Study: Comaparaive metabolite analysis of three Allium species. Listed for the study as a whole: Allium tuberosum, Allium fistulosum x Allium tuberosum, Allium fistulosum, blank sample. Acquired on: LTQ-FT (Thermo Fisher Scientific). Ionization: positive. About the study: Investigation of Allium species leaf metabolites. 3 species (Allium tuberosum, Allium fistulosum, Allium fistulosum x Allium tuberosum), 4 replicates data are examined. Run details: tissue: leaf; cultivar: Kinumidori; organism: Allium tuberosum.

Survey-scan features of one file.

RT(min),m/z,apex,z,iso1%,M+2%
45.99,614.508,3.0e4,-,-,-
45.99,615.502,2.1e4,-,-,-
45.99,1099.650,1.9e4,-,-,-
45.99,1312.630,1.9e4,-,-,-
45.99,1425.367,1.9e4,-,-,-
45.99,555.184,1.5e4,-,-,-
46.02,940.604,4.3e4,-,-,-
46.02,1314.628,2.1e4,-,-,-
46.02,617.423,1.9e4,-,-,-
46.02,610.214,1.5e4,-,-,-
46.05,376.034,1.0e5,-,-,-
46.05,463.125,5.7e4,-,-,-
46.05,966.558,2.7e4,-,-,-
46.05,537.160,2.4e4,-,-,-
46.05,744.558,1.6e4,-,-,-
46.08,970.642,2.0e4,-,-,-
46.12,235.183,7.3e4,-,-,-
46.12,778.555,2.0e4,-,-,-
46.12,613.516,1.8e4,-,-,-
46.12,1165.680,1.6e4,-,-,-
46.15,938.573,7.1e4,1,37,-
46.15,595.474,6.9e4,1,32,-
46.15,758.556,4.8e4,-,-,-
46.15,760.579,4.1e4,-,-,-
46.15,776.510,4.1e4,-,-,-
46.15,1261.704,3.6e4,-,-,-
46.15,488.266,2.2e4,-,-,-
46.15,1433.858,1.9e4,-,-,-
46.15,758.473,1.8e4,-,-,-
46.18,655.516,6.4e4,1,22,-
46.18,674.443,5.0e4,-,-,-
46.18,976.555,2.2e4,-,-,-
46.18,948.580,2.1e4,-,-,-
46.21,957.069,7.0e4,-,-,-
46.21,380.028,3.7e4,-,-,-
46.21,1101.667,3.0e4,-,-,-
46.21,466.128,2.2e4,-,-,-
46.24,488.273,8.4e4,-,-,-
46.24,613.505,7.1e4,-,-,-
46.24,378.029,5.4e4,-,-,-
46.24,783.577,1.8e4,-,-,-
46.27,784.590,4.9e4,1,54,-
46.27,308.001,4.7e4,-,-,-
46.27,756.558,3.1e4,1,52,-
46.27,968.610,2.2e4,-,-,-
46.27,759.548,1.6e4,-,-,-
46.30,1119.734,8.1e4,-,-,-
46.30,1102.670,1.7e4,-,-,-
46.33,776.527,9.1e4,-,-,-
46.33,812.512,2.7e4,-,-,-
46.33,938.643,2.2e4,-,-,-
46.33,776.497,1.8e4,-,-,-
46.33,686.190,1.7e4,-,-,-
46.33,392.109,1.5e4,-,-,-
46.36,538.150,7.4e4,-,-,-
46.36,463.126,5.6e4,1,32,-
46.36,938.555,3.4e4,-,-,-
46.36,975.550,3.3e4,-,-,-
46.39,757.529,6.1e4,-,-,-
46.42,609.293,9.6e4,1,37,-
46.42,757.469,4.8e4,-,-,-
46.42,1103.710,3.9e4,-,-,-
46.42,480.284,1.7e4,-,-,-
46.42,1315.633,1.5e4,-,-,-
46.45,619.438,4.2e4,1,56,-
46.45,1262.708,3.0e4,-,-,-
46.45,1021.664,2.3e4,-,-,-
46.45,1312.628,2.0e4,-,-,-
46.45,742.198,1.5e4,-,-,-
46.45,864.273,1.5e4,-,-,-
46.48,309.998,4.4e4,-,-,-
46.48,335.259,2.2e4,-,-,-
46.48,641.574,2.1e4,-,-,-
46.51,1132.746,1.0e5,-,-,-
46.51,378.040,6.4e4,1,20,-
46.51,1118.693,2.6e4,-,-,-
46.51,758.589,2.6e4,-,-,-
46.51,311.995,2.2e4,-,-,-
46.51,519.132,1.5e4,-,-,-
46.54,377.042,1.1e5,-,-,-
46.54,236.185,1.1e5,-,-,-
46.54,391.110,8.6e4,-,-,-
46.54,488.774,5.6e4,-,-,-
46.54,853.498,4.7e4,1,46,-
46.54,1279.217,4.7e4,1,52,-
46.54,389.117,4.3e4,-,-,-
46.54,496.258,3.5e4,-,-,-
46.54,382.030,3.4e4,-,-,-
46.54,958.074,2.8e4,-,-,-
46.54,1314.628,2.2e4,-,-,-
46.54,654.499,1.8e4,-,-,-
46.57,937.617,5.8e4,1,61,-
46.57,308.001,4.7e4,-,-,-
46.57,955.598,2.3e4,-,-,-
46.60,956.567,6.4e4,-,-,-
46.60,776.512,3.3e4,-,-,-
46.60,464.125,1.9e4,-,-,-
46.60,1132.707,1.9e4,-,-,-
46.63,495.760,3.1e4,-,-,-
46.66,1279.718,3.8e4,-,-,-
46.66,1008.652,3.0e4,-,-,-
46.66,496.760,2.0e4,-,-,-
46.66,554.169,1.9e4,-,-,-
46.72,378.029,4.7e4,-,-,-
46.72,565.406,4.6e4,-,-,-
46.72,249.206,3.0e4,-,-,-
46.72,601.416,2.7e4,-,-,-
46.72,583.407,2.5e4,-,-,-
46.72,602.420,1.9e4,-,-,-
46.72,198.185,1.6e4,-,-,-
46.75,602.431,6.1e4,-,-,-
46.75,618.431,5.9e4,-,-,-
46.75,658.411,3.9e4,-,-,-
46.75,591.489,1.5e4,-,-,-
46.78,700.458,3.0e4,-,-,-
46.78,266.233,1.7e4,-,-,-
46.81,371.156,1.5e4,-,-,-
46.84,754.558,3.4e4,-,-,-
46.88,691.444,1.6e4,-,-,-
46.91,376.043,5.8e4,-,-,-
46.91,389.118,2.9e4,-,-,-
46.91,776.505,1.8e4,-,-,-
46.97,376.032,5.0e4,-,-,-
46.97,309.998,3.1e4,-,-,-
46.97,916.611,2.4e4,-,-,-
46.97,592.503,2.2e4,-,-,-
46.97,464.125,1.5e4,-,-,-
47.00,1278.715,3.6e4,-,-,-
47.03,753.555,6.5e4,-,-,-
47.06,915.608,3.2e4,-,-,-
47.06,1071.575,2.6e4,3,197,-
47.06,811.405,2.6e4,-,-,-
47.06,1123.721,1.8e4,-,-,-
47.09,376.034,7.7e4,-,-,-
47.09,537.159,2.2e4,-,-,-
47.09,628.185,2.0e4,-,-,-
47.09,634.410,1.9e4,-,-,-
47.12,565.406,3.4e4,-,-,-
47.15,480.159,4.8e4,-,-,-
47.15,694.468,2.6e4,-,-,-
47.15,652.421,2.0e4,-,-,-
47.15,266.233,1.7e4,-,-,-
47.18,635.433,8.9e4,-,-,-
47.18,818.416,1.6e4,-,-,-
47.24,932.635,2.7e4,1,60,-
47.27,1142.665,2.2e4,-,-,-
47.27,600.413,1.5e4,-,-,-
47.30,463.126,5.5e4,1,29,-
47.30,1244.717,1.6e4,-,-,-
47.30,1126.693,1.6e4,-,-,-
47.33,376.034,8.7e4,-,-,-
47.33,1077.241,3.7e4,3,100,-
47.33,382.030,3.2e4,-,-,-
47.33,810.876,1.5e4,-,-,-
47.36,609.293,1.1e5,-,-,-
47.36,818.918,1.6e4,-,-,-
47.39,811.923,5.3e4,-,-,-
47.39,669.175,2.0e4,-,-,-
47.39,1243.712,1.9e4,-,-,-
47.42,662.442,1.0e5,1,28,-
47.42,704.489,5.8e4,-,-,-
47.42,540.940,2.8e4,-,-,-
47.42,810.939,2.3e4,-,-,-
47.42,1139.696,2.2e4,-,-,-
47.42,728.525,1.7e4,-,-,-
47.47,249.206,2.4e4,-,-,-
47.47,266.233,1.6e4,-,-,-
47.53,280.249,2.1e4,-,-,-
47.53,611.159,1.7e4,-,-,-
47.58,791.251,1.5e4,-,-,-
47.61,236.184,1.1e5,-,-,-
47.61,345.283,1.9e4,-,-,-
47.64,380.038,2.4e4,-,-,-
47.64,537.159,2.0e4,-,-,-
47.66,309.998,3.5e4,-,-,-
47.66,810.940,2.4e4,-,-,-
47.69,636.437,3.5e4,-,-,-
47.72,621.273,5.7e4,-,-,-
47.72,280.249,2.2e4,-,-,-
47.72,609.239,1.9e4,1,48,-
47.72,702.202,1.6e4,-,-,-
47.74,738.510,5.3e4,-,-,-
47.74,981.271,4.7e4,1,41,-
47.77,463.126,5.6e4,-,-,-
47.77,600.421,3.9e4,-,-,-
47.77,380.029,2.6e4,-,-,-
47.77,1111.633,2.3e4,2,74,-
47.79,617.422,9.8e4,-,-,-
47.79,601.437,6.6e4,1,50,-
47.79,382.030,2.5e4,-,-,-
47.82,739.513,2.5e4,-,-,-
47.82,1140.699,1.6e4,-,-,-
47.85,603.434,7.8e4,-,-,-
47.85,470.358,2.0e4,-,-,-
47.85,617.516,1.6e4,-,-,-
47.85,617.411,1.6e4,-,-,-
47.87,618.425,4.3e4,-,-,-
47.87,1110.632,2.6e4,-,-,-
47.87,686.523,2.0e4,-,-,-
47.87,619.438,1.6e4,-,-,-
47.90,743.195,1.8e4,-,-,-
47.93,568.193,5.6e4,-,-,-
47.93,371.102,2.8e4,-,-,-
47.93,601.447,2.5e4,-,-,-
47.93,615.407,2.4e4,-,-,-
47.93,1209.708,2.2e4,1,83,-
47.93,622.276,2.0e4,-,-,-
47.93,628.184,1.8e4,-,-,-
47.93,744.557,1.5e4,-,-,-
47.95,1111.132,3.3e4,-,-,-
47.95,649.127,1.9e4,-,-,-
47.95,345.283,1.5e4,-,-,-
47.98,463.138,4.2e4,1,24,-
47.98,266.233,1.7e4,-,-,-
48.00,583.416,5.8e4,1,55,-
48.00,611.158,1.6e4,-,-,-
48.03,541.283,3.2e4,-,-,-
48.03,376.028,2.0e4,-,-,-
48.03,852.252,1.7e4,-,-,-
48.03,702.201,1.5e4,-,-,-
48.11,378.029,4.2e4,-,-,-
48.16,610.296,3.9e4,-,-,-
48.16,309.998,3.9e4,-,-,-
48.16,812.424,1.8e4,-,-,-
48.19,705.424,1.7e4,-,-,-
48.19,569.192,1.6e4,-,-,-
48.22,465.129,9.2e4,-,-,-
48.22,249.206,2.7e4,-,-,-
48.22,796.553,2.1e4,-,-,-
48.22,464.125,1.9e4,-,-,-
48.27,379.040,1.0e5,-,-,-
48.27,383.259,2.9e4,-,-,-
48.27,1139.696,2.5e4,-,-,-
48.27,604.438,1.5e4,-,-,-
48.30,554.169,3.1e4,-,-,-
48.30,537.159,2.3e4,-,-,-
48.30,938.290,1.5e4,-,-,-
48.32,628.184,1.9e4,-,-,-
48.32,465.135,1.7e4,-,-,-
48.38,381.036,4.4e4,-,-,-
48.38,810.939,2.5e4,2,57,-
48.38,1125.651,1.5e4,-,-,-
48.40,810.385,2.1e4,1,45,-
48.40,609.313,2.1e4,-,-,-
48.40,810.875,1.8e4,-,-,-
48.43,389.112,2.1e4,-,-,-
48.43,1101.666,2.1e4,-,-,-
48.48,810.401,7.7e4,-,-,-
48.48,520.144,1.5e4,-,-,-
48.51,381.036,5.1e4,-,-,-
48.51,1140.699,1.8e4,-,-,-
48.54,569.192,1.6e4,-,-,-
48.56,772.480,8.4e4,1,42,-
48.56,651.413,4.5e4,1,37,-
48.56,345.283,1.7e4,-,-,-
48.59,1066.243,8.2e4,3,186,-
48.59,378.029,4.9e4,-,-,-
48.59,628.184,2.2e4,-,-,-
48.59,464.125,1.8e4,-,-,-
48.62,1124.727,1.7e4,-,-,-
48.62,1066.209,1.5e4,3,135,-
48.65,814.527,3.9e4,1,43,-
48.65,1079.227,2.9e4,3,112,-
48.65,382.030,2.8e4,-,-,-
48.68,758.589,2.0e4,-,-,-
48.70,565.406,2.2e4,-,-,-
48.70,1254.543,2.0e4,-,-,-
48.70,519.132,1.9e4,-,-,-
48.73,697.455,3.5e4,-,-,-
48.73,609.240,2.0e4,-,-,-
48.73,584.419,1.7e4,-,-,-
48.76,611.159,1.8e4,-,-,-
48.76,266.233,1.7e4,-,-,-
48.79,463.126,6.2e4,-,-,-
48.79,378.029,4.5e4,-,-,-
48.79,309.998,3.7e4,-,-,-
48.79,686.450,2.9e4,-,-,-
48.79,818.918,1.6e4,-,-,-
48.82,235.183,9.1e4,-,-,-
48.82,376.033,8.6e4,-,-,-
48.84,718.533,1.5e4,-,-,-
48.87,308.001,4.2e4,-,-,-
48.87,1253.539,2.6e4,-,-,-
48.87,540.147,1.9e4,-,-,-
48.87,614.165,1.5e4,-,-,-
48.90,463.125,6.0e4,1,25,-
48.90,650.442,5.2e4,1,35,-
48.90,608.395,2.6e4,1,34,-
48.90,754.542,2.4e4,-,-,-
48.90,702.202,2.1e4,-,-,-
48.93,758.556,2.7e4,-,-,-
48.93,818.417,1.7e4,-,-,-
48.98,519.141,1.1e5,-,-,-
48.98,946.205,1.7e4,-,-,-
48.98,327.272,1.5e4,-,-,-
49.01,537.143,4.2e4,-,-,-
49.01,798.165,1.8e4,-,-,-
49.01,938.291,1.5e4,-,-,-
49.01,687.186,1.5e4,-,-,-
49.04,716.570,2.9e4,-,-,-
49.04,553.263,2.6e4,-,-,-
49.07,610.296,3.8e4,-,-,-
49.07,539.622,1.6e4,-,-,-
49.07,359.750,1.5e4,-,-,-
49.09,811.406,3.2e4,-,-,-
49.09,810.939,2.4e4,-,-,-
49.09,1123.720,2.2e4,-,-,-
49.09,470.358,1.8e4,-,-,-
49.12,717.529,5.7e4,-,-,-
49.12,378.028,4.4e4,-,-,-
49.12,810.874,1.6e4,-,-,-
49.15,376.043,6.2e4,-,-,-
49.15,311.995,1.7e4,-,-,-
49.18,628.185,2.2e4,1,39,-
49.18,945.206,1.7e4,-,-,-
49.20,810.903,6.9e4,-,-,-
49.20,520.140,3.0e4,-,-,-
49.20,686.190,2.4e4,-,-,-
49.20,716.510,2.1e4,-,-,-
49.23,702.473,8.0e4,1,37,-
49.23,464.125,2.1e4,-,-,-
49.23,718.532,1.5e4,-,-,-
49.26,810.374,2.1e4,-,-,-
49.26,782.574,1.6e4,-,-,-
49.26,1147.091,1.6e4,-,-,-
49.28,555.168,1.5e4,-,-,-
49.31,463.126,6.2e4,-,-,-
49.31,466.128,2.8e4,-,-,-
49.31,540.605,2.2e4,-,-,-
49.34,872.186,1.6e4,-,-,-
49.36,1123.720,2.0e4,-,-,-
49.36,553.598,1.5e4,-,-,-
49.39,685.190,4.7e4,-,-,-
49.39,702.231,1.6e4,-,-,-
49.42,600.422,2.8e4,-,-,-
49.42,644.209,1.8e4,-,-,-
49.47,1110.633,4.3e4,2,124,-
49.47,609.313,1.8e4,-,-,-
49.47,792.248,1.5e4,-,-,-
49.52,1210.713,2.1e4,-,-,-
49.52,716.506,1.5e4,-,-,-
49.54,463.139,3.8e4,-,-,-
49.54,409.275,3.1e4,-,-,-
49.54,641.574,1.8e4,-,-,-
49.54,628.185,1.7e4,-,-,-
49.56,308.001,4.4e4,-,-,-
49.59,1226.708,3.2e4,-,-,-
49.61,599.401,6.6e4,-,-,-
49.61,688.525,2.1e4,-,-,-
49.61,617.410,2.0e4,-,-,-
49.64,785.593,1.7e4,-,-,-
49.64,630.205,1.5e4,-,-,-
49.66,378.029,7.4e4,-,-,-
49.66,758.545,1.5e4,-,-,-
49.69,781.542,6.5e4,-,-,-
49.69,617.411,1.6e4,-,-,-
49.71,611.170,9.7e4,-,-,-
49.71,1209.711,2.5e4,-,-,-
49.71,594.159,2.2e4,-,-,-
49.71,380.037,2.2e4,-,-,-
49.71,311.996,2.1e4,-,-,-
49.71,667.167,2.1e4,-,-,-
49.71,628.209,1.8e4,-,-,-
49.73,583.417,1.0e5,1,51,-
49.73,600.404,2.0e4,-,-,-
49.73,1139.728,1.6e4,-,-,-
49.76,1225.705,3.9e4,-,-,-
49.76,628.186,1.7e4,-,-,-
49.78,780.575,8.0e4,-,-,-
49.78,521.137,2.3e4,-,-,-
49.78,464.125,1.7e4,-,-,-
49.83,783.567,3.4e4,-,-,-
49.83,371.102,3.2e4,-,-,-
49.83,810.389,2.1e4,-,-,-
49.86,780.591,3.3e4,1,52,-
49.86,644.496,2.3e4,-,-,-
49.86,639.405,2.2e4,-,-,-
49.86,1123.720,2.1e4,-,-,-
49.86,743.195,1.9e4,-,-,-
49.88,381.036,4.5e4,-,-,-
49.88,538.157,2.3e4,-,-,-
49.88,1132.747,2.0e4,-,-,-
49.88,780.487,1.6e4,-,-,-
49.91,782.547,2.3e4,-,-,-
49.91,818.514,1.8e4,-,-,-
49.91,1200.700,1.6e4,-,-,-
49.94,309.998,4.2e4,-,-,-
49.94,872.186,1.6e4,-,-,-
49.94,1124.726,1.6e4,-,-,-
49.96,1388.840,7.7e4,-,-,-
49.99,581.401,3.0e4,-,-,-
49.99,818.417,2.0e4,2,76,-
49.99,695.440,1.6e4,-,-,-
50.01,781.543,7.1e4,-,-,-
50.01,608.271,1.5e4,-,-,-
50.04,811.406,2.8e4,2,52,-
50.04,1388.777,1.8e4,-,-,-
50.06,381.036,4.5e4,-,-,-
50.06,680.489,3.7e4,1,48,-
50.06,600.471,2.1e4,-,-,-
